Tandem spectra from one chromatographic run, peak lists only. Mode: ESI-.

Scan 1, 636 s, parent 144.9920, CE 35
m/e: 99.9255,100.9333
Height: 12,100

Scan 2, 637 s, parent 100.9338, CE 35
m/e: 83.9305,100.9332
Height: 40,100

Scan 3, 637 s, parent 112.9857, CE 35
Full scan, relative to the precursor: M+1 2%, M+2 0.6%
m/e: 68.9954
Height: 100

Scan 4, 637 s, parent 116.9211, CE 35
m/e: 99.9254,100.9255
Height: 100,7

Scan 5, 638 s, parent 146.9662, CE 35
m/e: 61.9880,68.9954,84.9383,100.9333,101.9238,102.9316,102.9375
Height: 100,8,9,21,9,74,17

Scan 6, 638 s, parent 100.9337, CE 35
m/e: 53.9990,58.0294,67.8975,83.9307,84.9306
Height: 4,6,4,8,100

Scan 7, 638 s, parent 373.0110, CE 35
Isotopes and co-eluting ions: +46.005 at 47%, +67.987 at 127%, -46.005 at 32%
m/e: 178.9922,192.9893,216.9885,228.9886,242.9868,244.9841,248.9948,264.9888,266.9853,268.9853,269.0009,284.9948,286.9914,289.0066,292.9831,304.9836,312.9905,332.9767,332.9963,352.9827,353.0039,373.0118
Height: 11,10,15,100,8,8,77,26,39,8,41,14,8,10,20,11,16,24,19,33,10,13

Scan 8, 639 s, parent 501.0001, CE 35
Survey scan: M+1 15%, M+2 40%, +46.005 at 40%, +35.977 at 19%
m/e: 240.9908,276.9882,278.9867,281.0024,290.9853,296.9948,300.2206,310.9912,317.0012,328.9827,337.0077,338.9881,348.9893,356.9770,357.0149,376.9825,380.9758,396.9884,400.9796,416.9934,420.9865,440.9743
Height: 24,29,22,21,92,69,22,37,73,63,48,22,21,100,34,92,24,38,38,21,24,26

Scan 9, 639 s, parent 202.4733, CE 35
m/e: 99.9254,100.9254,100.9332,108.9902,116.9281,116.9953,117.9283,119.0111,132.9901,154.9918,182.9870
Height: 22,5,18,5,100,46,15,7,5,12,21

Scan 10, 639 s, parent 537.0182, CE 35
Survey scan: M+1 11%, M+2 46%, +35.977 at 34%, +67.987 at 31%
m/e: 73.0364,178.9926,236.8585,302.9853,313.8473,322.9908,342.9969,352.9822,366.9788,372.9881,385.3941,390.9784,392.9942,413.0014,416.1549,436.9821,456.9891,537.0194
Height: 7,8,7,8,7,16,9,100,8,86,7,9,57,27,8,10,11,12

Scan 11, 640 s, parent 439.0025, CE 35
m/e: 180.9893,190.9933,216.9886,222.9984,228.9888,266.9857,290.9855,294.9797,309.9846,314.9868,318.9799,328.9828,330.9812,334.9934,338.9853,339.0066,350.9857,354.9771,358.9926,378.9793,379.0012,398.9858
Height: 17,21,23,20,23,37,23,50,24,66,23,17,16,48,48,18,23,19,41,100,34,53

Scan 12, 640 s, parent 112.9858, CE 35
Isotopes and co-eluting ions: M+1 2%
m/e: 68.9954
Height: 100

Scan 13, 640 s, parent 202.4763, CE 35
m/e: 75.0048,81.0711,92.9955,99.0048,99.9255,100.9257,100.9333,116.9282,116.9954,117.9284,119.0110,154.9924,182.9871,183.0063
Height: 4,4,5,5,19,7,22,100,49,18,5,14,25,5

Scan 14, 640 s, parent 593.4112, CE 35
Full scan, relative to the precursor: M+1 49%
m/e: 147.0643,177.1268,202.7739,300.9902,314.9844,319.0162,342.9823,348.9892,368.9964,389.0042,547.4028,574.1487
Height: 41,39,35,48,64,43,48,61,73,49,100,51

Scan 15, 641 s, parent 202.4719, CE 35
m/e: 99.0048,99.9253,100.9254,100.9332,116.9280,116.9953,117.9283,125.8270,154.9921,182.9868
Height: 8,19,7,18,100,50,12,5,17,31

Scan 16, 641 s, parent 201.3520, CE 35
m/e: 61.9881,99.9253,100.9256,116.9280,132.9904,160.9850,180.9909,181.0074
Height: 5,66,5,100,7,6,9,6

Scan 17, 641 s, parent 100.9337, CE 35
m/e: 83.9305,100.9332
Height: 40,100

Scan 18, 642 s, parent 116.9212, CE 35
m/e: 99.9254,100.9254
Height: 100,7

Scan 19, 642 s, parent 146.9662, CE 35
m/e: 61.9881,68.9955,84.9384,100.9333,101.9239,102.9317,102.9376
Height: 100,6,11,22,8,72,16

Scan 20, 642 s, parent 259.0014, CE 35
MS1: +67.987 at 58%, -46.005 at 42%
m/e: 68.9953,73.9827,74.9507,78.8929,142.9919,145.0077,154.9919,163.9601,174.9980,178.9922,190.9919,192.9886,195.0046,218.9868,220.9057,230.9855,238.9931,258.9987
Height: 14,7,7,6,8,9,100,7,71,7,21,32,12,16,8,14,15,19

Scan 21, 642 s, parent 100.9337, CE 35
m/e: 50.7141,84.9306
Height: 8,100

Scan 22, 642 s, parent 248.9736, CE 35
m/e: 61.9879,92.9955,112.9851,114.9486,116.9953,118.9943,128.9276,137.0016,140.9952,144.9902,161.0017,164.9960,182.9870,185.0019,188.9963,209.0023,228.9891,229.0089,242.8251,248.9725
Height: 5,4,24,5,16,3,4,4,8,4,6,9,4,5,8,7,28,5,4,100

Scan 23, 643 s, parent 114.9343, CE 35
m/e: 68.9954,97.9310,114.9337
Height: 8,100,75

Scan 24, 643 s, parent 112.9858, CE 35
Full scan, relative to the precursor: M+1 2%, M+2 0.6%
m/e: 68.9954
Height: 100

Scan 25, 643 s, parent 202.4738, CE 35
m/e: 95.8653,99.9254,100.9255,100.9333,116.9281,116.9954,117.9281,119.0113,139.8608,154.9922,182.9869
Height: 4,15,4,13,100,50,13,5,4,12,25

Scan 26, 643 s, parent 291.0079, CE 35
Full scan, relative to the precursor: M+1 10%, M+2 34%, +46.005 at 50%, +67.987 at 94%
m/e: 58.0419,62.0268,87.9432,116.9954,128.9957,154.9923,166.9919,186.9984,202.9921,204.9886,207.0042,227.0107,230.9885,242.9862,250.9933,270.9803,270.9991,291.0055
Height: 8,7,7,37,7,10,76,100,12,17,31,9,16,7,15,19,17,10

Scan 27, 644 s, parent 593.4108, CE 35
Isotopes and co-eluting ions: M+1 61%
m/e: 130.1494,158.0583,209.9503,225.0051,284.0823,303.1812,314.9853,321.1909,348.9899,364.9822,519.2271,547.4029
Height: 43,37,53,39,46,51,50,55,53,50,42,100

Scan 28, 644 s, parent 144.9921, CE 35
m/e: 99.9255,100.9332
Height: 11,100

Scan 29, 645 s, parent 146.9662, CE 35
m/e: 61.9880,68.9954,84.9383,100.9332,101.9238,102.9316,102.9375
Height: 100,7,8,18,6,60,15

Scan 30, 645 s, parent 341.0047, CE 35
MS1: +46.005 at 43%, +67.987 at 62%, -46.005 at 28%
m/e: 116.9278,166.9919,192.9889,193.9863,204.9887,216.9886,232.9845,236.9953,252.9890,254.9857,256.9857,257.0019,260.9791,260.9965,275.1489,280.9836,281.0023,292.9831,300.9904,320.9772,320.9969,341.0033
Height: 8,8,8,7,11,100,10,72,15,30,9,20,12,9,7,22,12,8,28,16,23,21

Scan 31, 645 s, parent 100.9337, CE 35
m/e: 83.9305,100.9332
Height: 39,100

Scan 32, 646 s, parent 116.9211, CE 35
m/e: 99.9253,100.9254
Height: 100,6

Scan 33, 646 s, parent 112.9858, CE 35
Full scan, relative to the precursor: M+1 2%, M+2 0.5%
m/e: 68.9954
Height: 100

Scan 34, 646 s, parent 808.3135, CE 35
m/e: 104.0760,123.0123,140.9164,150.0662,162.9188,164.1671,184.8110,320.2130,346.9373,654.4782,799.4040
Height: 48,70,62,70,68,68,77,91,100,98,99

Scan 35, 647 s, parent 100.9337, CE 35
m/e: 58.0296,84.9307,91.9086
Height: 4,100,4

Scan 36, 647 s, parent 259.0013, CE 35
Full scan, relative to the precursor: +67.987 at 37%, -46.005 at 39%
m/e: 92.9954,138.0199,140.9957,154.9922,174.9984,188.9975,190.9917,192.9893,195.0047,210.9986,218.9871,230.9863,238.9929,239.1888,258.9991
Height: 7,8,11,100,66,11,17,21,13,11,18,14,16,9,13

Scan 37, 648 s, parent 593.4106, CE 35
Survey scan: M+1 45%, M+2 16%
m/e: 113.8573,124.9160,151.8330,174.0137,197.0708,246.2933,368.9955,404.1481,547.4028
Height: 29,27,32,29,28,27,40,28,100

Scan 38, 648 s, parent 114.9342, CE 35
m/e: 68.9954,97.9309,114.9336
Height: 7,100,79

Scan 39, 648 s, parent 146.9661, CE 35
m/e: 61.9880,68.9955,84.9384,100.9333,101.9239,102.9317,102.9376
Height: 100,6,9,21,7,67,14

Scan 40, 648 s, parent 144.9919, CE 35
m/e: 99.9256,100.9333
Height: 11,100

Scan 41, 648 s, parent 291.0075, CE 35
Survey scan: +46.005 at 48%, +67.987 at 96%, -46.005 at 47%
m/e: 116.9952,166.9918,173.8462,186.9983,204.9886,207.0042,230.9880,250.9933,270.9804,291.0068
Height: 51,60,10,100,31,41,13,22,26,13

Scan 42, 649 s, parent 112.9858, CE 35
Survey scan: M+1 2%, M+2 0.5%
m/e: 68.9954
Height: 100

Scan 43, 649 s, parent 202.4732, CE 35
m/e: 59.9483,99.9254,100.9258,100.9333,116.9282,116.9953,117.9284,154.9923,163.0014,182.9871,197.7621
Height: 4,31,6,26,100,51,11,14,5,23,5

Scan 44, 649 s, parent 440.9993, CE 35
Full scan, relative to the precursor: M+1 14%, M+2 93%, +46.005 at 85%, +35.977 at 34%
m/e: 100.9335,115.8685,180.2232,207.9498,266.9859,268.9838,274.9915,288.9888,292.9832,314.9852,316.9827,332.9972,336.9898,340.9832,341.0038,352.9829,354.9810,380.9768,380.9994,400.9801,420.9883,440.9985
Height: 14,15,16,14,34,18,16,26,16,35,100,15,45,22,14,28,16,51,24,26,20,93

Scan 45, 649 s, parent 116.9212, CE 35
m/e: 99.9254,100.9255
Height: 100,7

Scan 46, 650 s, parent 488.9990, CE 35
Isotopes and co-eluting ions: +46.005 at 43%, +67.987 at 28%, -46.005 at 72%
m/e: 92.9953,108.0397,109.1508,193.7962,204.9888,228.9890,242.9858,266.9836,298.9908,300.9895,316.9829,333.3274,340.9836,344.9767,344.9970,388.9825,414.4046,428.9763,448.9826
Height: 52,47,46,51,83,53,59,75,62,53,62,52,60,100,62,83,60,98,74

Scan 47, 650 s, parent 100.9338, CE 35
m/e: 83.9304,100.9331
Height: 42,100

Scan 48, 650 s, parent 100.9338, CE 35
m/e: 58.0295,82.9938,83.9305,84.8734,84.9306
Height: 8,4,11,4,100

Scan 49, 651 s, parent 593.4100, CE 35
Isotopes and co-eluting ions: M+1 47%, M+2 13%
m/e: 207.0954,235.0010,246.1669,303.1804,315.1298,321.1912,352.9829,387.6773,398.9864,412.9787,420.9919,424.9824,451.3159,475.0374,538.5053,547.4028
Height: 57,53,48,66,53,89,56,54,51,51,57,54,49,51,64,100

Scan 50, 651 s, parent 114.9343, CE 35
m/e: 68.9954,97.9309,114.9335
Height: 6,100,71

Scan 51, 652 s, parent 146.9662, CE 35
m/e: 61.9880,68.9954,84.9383,100.9332,101.9237,102.9316,102.9375
Height: 100,7,6,17,6,57,12

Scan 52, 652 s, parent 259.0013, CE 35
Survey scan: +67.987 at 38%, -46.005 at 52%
m/e: 154.9922,174.9981,180.1630,180.8815,190.9913,192.9888,195.0049,218.9876,230.9856,238.9935,259.0004
Height: 100,79,10,9,15,22,15,16,15,23,29

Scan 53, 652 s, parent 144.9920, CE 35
m/e: 99.9256,100.9333
Height: 11,100

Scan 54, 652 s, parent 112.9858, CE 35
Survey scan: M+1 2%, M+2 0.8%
m/e: 68.9954
Height: 100

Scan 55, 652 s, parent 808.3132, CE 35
m/e: 104.8935,173.0306,178.8432,182.0345,320.1499,341.7414,449.0244,465.3602,511.3392,520.2814,707.6273
Height: 55,70,72,83,93,87,93,100,99,100,96

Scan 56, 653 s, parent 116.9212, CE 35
m/e: 99.9254,100.9255
Height: 100,6

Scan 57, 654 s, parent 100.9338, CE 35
m/e: 83.9305,100.9332
Height: 38,100

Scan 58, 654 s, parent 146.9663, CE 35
m/e: 61.9880,100.9332,102.9315,102.9375
Height: 100,10,29,6

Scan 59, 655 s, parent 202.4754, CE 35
m/e: 66.9987,75.0048,99.9254,100.9256,100.9332,108.9903,116.9280,116.9952,117.9283,154.9923,182.9869
Height: 4,6,23,5,16,5,100,35,13,10,14

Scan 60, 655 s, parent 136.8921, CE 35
m/e: 66.9986,93.0342,99.9254,101.9238,114.1475,116.9953,136.8912
Height: 2,8,28,3,1,5,100

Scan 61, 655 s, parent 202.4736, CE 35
m/e: 68.9953,99.9254,100.9256,100.9333,112.0002,116.9281,116.9954,117.9281,119.0108,154.9920,182.9870
Height: 4,18,5,19,4,100,31,12,5,11,15

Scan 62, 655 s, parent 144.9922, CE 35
m/e: 99.9254,100.9331
Height: 11,100

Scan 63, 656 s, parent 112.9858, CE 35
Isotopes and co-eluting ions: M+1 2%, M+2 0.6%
m/e: 68.9954
Height: 100

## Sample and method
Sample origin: Homo sapiens
Mass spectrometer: Thermo Orbitrap Fusion Lumos Tribrid
Preparation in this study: Untargeted LC-MS on Orbitrap Fusion Lumos, HILIC and reversed-phase columns, each in positive and negative ionisation modes.
Material: pre-infusion CD19 CAR-T cells
Clinical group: leukemia
Method: reversed-phase negative mode
Run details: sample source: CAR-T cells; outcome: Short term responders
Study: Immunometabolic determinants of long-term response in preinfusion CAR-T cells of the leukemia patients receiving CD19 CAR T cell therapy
